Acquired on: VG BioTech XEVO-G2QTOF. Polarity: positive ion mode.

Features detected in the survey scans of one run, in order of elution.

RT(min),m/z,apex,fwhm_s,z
6.20,319.225,3.7e2,6,-
6.20,359.161,2.8e2,7,-
6.20,265.158,2.7e2,9,-
6.20,550.268,2.3e2,7,-
6.20,145.050,2.1e2,10,-
6.20,359.178,1.9e2,6,-
6.20,153.091,1.8e2,6,-
6.20,193.161,1.7e2,8,-
6.20,501.321,1.5e2,8,-
6.21,533.219,6.4e2,9,-
6.21,437.268,4.4e2,11,-
6.21,690.364,3.4e2,8,-
6.21,531.255,2.1e2,10,-
6.21,513.251,1.7e2,5,-
6.21,689.354,1.5e2,10,-
6.21,207.139,1.4e2,8,-
6.25,467.239,4.8e2,8,-
6.25,486.257,3.5e2,7,-
6.25,537.253,2.1e2,7,-
6.25,733.377,1.8e2,8,-
6.25,299.199,1.3e2,5,-
6.25,521.279,1.3e2,6,-
6.26,123.080,6.7e2,5,-
6.26,425.165,5.0e2,7,-
6.26,487.266,4.4e2,9,-
6.26,365.143,3.7e2,6,-
6.26,217.192,3.0e2,14,-
6.26,251.178,2.7e2,5,-
6.26,438.276,2.5e2,5,-
6.26,443.173,1.8e2,4,-
6.26,163.149,1.7e2,7,-
6.27,553.244,7.7e2,7,-
6.27,288.236,3.6e2,4,-
6.27,497.238,2.9e2,6,-
6.27,173.131,2.7e2,11,-
6.27,533.238,2.1e2,9,-
6.27,293.215,1.9e2,7,-
6.27,130.964,1.9e2,11,-
6.27,457.299,1.5e2,7,-
6.28,421.235,4.5e2,2,-
6.28,287.198,2.3e2,3,-
6.28,113.096,1.8e2,3,-
6.28,461.224,1.3e2,3,-
6.29,271.239,4.9e2,5,-
6.29,217.195,2.8e2,9,-
6.29,671.346,2.3e2,4,-
6.29,468.252,1.7e2,7,-
6.30,429.334,5.4e2,3,-
6.30,267.178,4.0e2,6,-
6.30,347.259,3.8e2,3,-
6.30,659.380,3.4e2,7,-
6.30,133.100,2.9e2,4,-
6.30,588.346,2.4e2,9,-
6.30,569.254,2.2e2,3,-
6.30,552.248,2.0e2,2,-
6.30,616.359,1.8e2,3,-
6.30,450.243,1.8e2,3,-
6.30,241.215,5.3e2,8,-
6.30,553.255,5.2e2,3,-
6.30,600.297,4.3e2,1,-
6.30,548.210,2.0e2,5,-
6.30,531.190,2.0e2,3,-
6.30,191.143,1.8e2,9,-
6.30,188.958,1.6e2,4,-
6.30,207.140,1.5e2,2,-
6.30,596.332,1.5e2,3,-
6.30,381.132,1.3e2,8,-
6.31,411.320,5.0e2,3,-
6.31,505.189,4.2e2,5,-
6.31,609.271,3.6e2,2,-
6.31,161.133,2.0e2,4,-
6.32,551.292,1.9e2,3,-
6.32,625.240,1.7e2,3,-
6.32,143.038,1.7e2,7,-
6.32,149.931,1.7e2,6,-
6.32,395.329,1.6e2,5,-
6.32,158.963,3.2e2,3,-
6.32,295.226,3.1e2,11,-
6.32,135.116,2.7e2,4,-
6.32,127.040,2.7e2,12,-
6.32,147.932,2.6e2,2,-
6.32,602.329,2.1e2,2,-
6.32,184.986,1.6e2,3,-
6.32,347.252,1.5e2,2,-
6.32,456.283,1.4e2,1,-
6.32,583.216,1.3e2,9,-
6.32,393.317,4.9e2,7,-
6.32,327.231,2.7e2,8,-
6.32,505.199,1.8e2,3,-
6.32,503.259,1.7e2,3,-
6.32,111.519,1.5e2,3,-
6.32,553.320,1.3e2,13,-
6.33,599.292,3.4e2,5,-
6.33,421.276,2.2e2,8,-
6.33,473.282,2.1e2,11,-
6.33,224.162,1.8e2,2,-
6.33,123.115,1.5e2,12,-
6.34,751.434,3.9e2,2,-
6.34,409.298,3.0e2,8,-
6.34,269.189,2.1e2,6,-
